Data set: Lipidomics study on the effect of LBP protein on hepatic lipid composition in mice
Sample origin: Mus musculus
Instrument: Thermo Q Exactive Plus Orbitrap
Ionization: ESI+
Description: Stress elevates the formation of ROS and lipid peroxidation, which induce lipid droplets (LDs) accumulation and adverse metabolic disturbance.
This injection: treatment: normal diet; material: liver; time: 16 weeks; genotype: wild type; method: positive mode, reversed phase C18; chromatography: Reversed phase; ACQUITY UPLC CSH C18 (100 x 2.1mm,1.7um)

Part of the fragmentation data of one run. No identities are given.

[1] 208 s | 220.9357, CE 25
    90.9775|1000

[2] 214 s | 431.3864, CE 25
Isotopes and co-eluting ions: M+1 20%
    81.0708|325
    90.9775|539
    158.9651|381
    164.9220|292
    166.1048|272
    226.9511|603
    294.8792|1000
    346.7493|267
    351.0146|283

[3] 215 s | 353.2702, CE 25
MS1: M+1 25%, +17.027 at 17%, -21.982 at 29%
    81.0708|302
    90.9774|465
    95.0864|1000
    97.8934|265
    109.1019|584
    123.1179|333
    127.1128|323
    135.1174|441
    137.1334|294
    183.1386|338
    228.7415|378
    228.7635|287
    233.2295|402
    279.2326|595
    293.2122|385

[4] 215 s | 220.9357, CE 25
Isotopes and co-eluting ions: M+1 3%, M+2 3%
    90.9776|1000
    203.1087|34

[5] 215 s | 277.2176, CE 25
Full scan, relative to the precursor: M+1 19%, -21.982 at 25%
    79.1036|35
    81.0709|77
    83.0865|47
    91.0552|45
    93.0707|64
    95.0865|61
    107.0865|48
    109.1023|82
    119.0864|123
    121.1023|101
    123.0808|41
    131.0872|50
    133.1019|179
    135.1177|63
    145.1017|42
    147.1177|98
    149.1337|85
    151.1126|43
    161.0964|43
    161.1334|75
    165.0922|90
    179.1073|56
    227.1238|78
    231.2122|233
    241.1961|87
    248.9415|41
    249.2226|92
    259.2073|135
    277.2165|1000

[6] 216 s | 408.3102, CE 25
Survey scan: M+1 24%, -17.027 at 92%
    81.0194|682
    90.9773|439
    94.0268|190
    195.1234|213
    220.9356|381
    250.1799|1000
    257.1688|157
    378.7896|167

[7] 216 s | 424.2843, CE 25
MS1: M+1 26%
    89.0607|906
    90.9777|872
    133.0864|685
    168.0312|809
    230.7815|906
    239.1500|1000

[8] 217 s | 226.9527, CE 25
    81.0704|35
    90.9776|1000
    95.0864|37
    97.1021|36
    107.0863|38
    109.1020|35
    121.1019|36
    125.0968|66
    158.9651|128
    184.9698|36
    186.0592|49
    189.1134|58
    191.1072|86
    209.1178|36
    210.1865|205

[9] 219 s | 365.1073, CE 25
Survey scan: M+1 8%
    126.1552|27
    197.2182|34
    203.0527|36
    234.9297|45
    365.1052|1000

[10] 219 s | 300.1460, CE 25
    84.0644|20
    86.9561|22
    89.0604|30
    91.1135|23
    108.8954|20
    109.1020|20
    110.9304|25
    169.9872|31
    231.0604|38
    234.9619|55
    256.7529|24
    283.9648|22
    300.1458|1000

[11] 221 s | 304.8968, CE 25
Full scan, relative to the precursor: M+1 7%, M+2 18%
    90.9776|1000
    105.9826|70
    106.9512|87
    110.9340|96
    156.8500|84
    207.8774|75
    236.9086|93
    287.1661|92

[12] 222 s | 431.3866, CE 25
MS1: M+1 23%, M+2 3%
    81.0707|303
    90.9776|312
    95.0861|287
    158.9647|452
    163.1495|319
    164.9209|291
    226.9522|682
    294.8802|1000

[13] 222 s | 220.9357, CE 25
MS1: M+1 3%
    90.9775|1000

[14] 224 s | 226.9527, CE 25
    81.0708|44
    84.9605|39
    90.9775|1000
    95.0864|41
    107.0862|37
    113.9642|30
    125.0968|66
    158.9651|125
    167.0713|34
    186.0591|53
    189.1127|47
    191.1073|70
    204.0186|37
    209.1187|44
    210.1858|147

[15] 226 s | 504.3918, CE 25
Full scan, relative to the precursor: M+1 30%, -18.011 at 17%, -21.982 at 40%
    175.0970|304
    191.8904|199
    213.1119|462
    231.1241|545
    275.3187|193
    298.8992|189
    313.2758|933
    461.2660|1000
    469.3535|845

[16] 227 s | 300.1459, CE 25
    89.0605|40
    109.1020|23
    137.9872|20
    216.9526|26
    247.1705|22
    265.1815|34
    283.1894|24
    300.1458|1000

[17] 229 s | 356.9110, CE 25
    90.0924|95
    90.9777|548
    97.1027|75
    174.1129|72
    220.9355|1000
    227.9304|99
    288.9251|386
    288.9600|80
    311.2956|276

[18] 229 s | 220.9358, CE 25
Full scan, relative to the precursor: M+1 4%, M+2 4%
    90.9776|1000

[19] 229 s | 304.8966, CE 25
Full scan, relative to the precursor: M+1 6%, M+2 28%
    85.9767|80
    90.9774|1000
    106.9517|109
    230.2754|96
    236.9069|102

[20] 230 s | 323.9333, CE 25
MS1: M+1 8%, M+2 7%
    136.0878|616
    154.1697|658
    217.9264|1000
    250.9371|710
    282.9071|906
    296.1600|746

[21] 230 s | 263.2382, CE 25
    79.1135|68
    80.9487|122
    81.0708|237
    83.0864|87
    93.0711|87
    95.0865|288
    97.1018|64
    107.0862|76
    109.1020|243
    121.1021|187
    123.1175|147
    133.1019|167
    135.1176|168
    137.1334|93
    147.1185|108
    149.1328|104
    151.8864|81
    161.1333|134
    164.9212|213
    175.1494|99
    189.1653|76
    198.9925|74
    217.1979|101
    239.0073|74
    245.1548|134
    245.2277|519
    263.2364|1000

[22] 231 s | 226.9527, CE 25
    81.0709|32
    84.9607|40
    90.9775|1000
    107.0862|39
    113.9644|32
    125.0968|67
    158.9646|136
    186.0591|60
    189.1132|47
    191.1072|66
    210.1862|70

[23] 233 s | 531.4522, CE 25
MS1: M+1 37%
    250.1786|1000
    250.2084|37

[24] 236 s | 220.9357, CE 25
    90.9776|1000

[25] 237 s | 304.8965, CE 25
    90.9776|1000
    106.9510|166
    144.8786|86
    175.0344|70
    222.9047|82
    227.9331|173
    236.9084|107

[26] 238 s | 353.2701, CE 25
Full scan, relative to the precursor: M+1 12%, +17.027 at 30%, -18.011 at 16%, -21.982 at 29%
    81.0706|473
    90.9775|406
    95.0866|540
    97.0651|231
    109.1022|613
    110.9252|317
    135.1175|358
    147.1186|216
    229.1480|402
    261.2223|268
    279.2337|637
    340.6874|233
    353.2681|1000

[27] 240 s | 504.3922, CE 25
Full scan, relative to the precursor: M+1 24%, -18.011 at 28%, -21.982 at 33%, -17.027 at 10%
    110.9288|239
    175.0961|245
    194.1170|402
    213.1134|502
    231.1230|571
    313.2749|749
    431.5110|250
    461.2665|595
    469.3537|1000

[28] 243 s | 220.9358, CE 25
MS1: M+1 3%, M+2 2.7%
    90.9776|1000
    203.1073|35

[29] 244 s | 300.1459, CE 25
    89.0607|36
    133.0866|22
    146.1429|22
    216.9504|25
    247.1693|30
    259.2760|21
    265.1824|25
    265.2162|37
    300.1455|1000

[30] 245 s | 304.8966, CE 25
    90.9775|1000
    104.9479|80
    106.9513|204
    204.8689|120
    236.9073|124
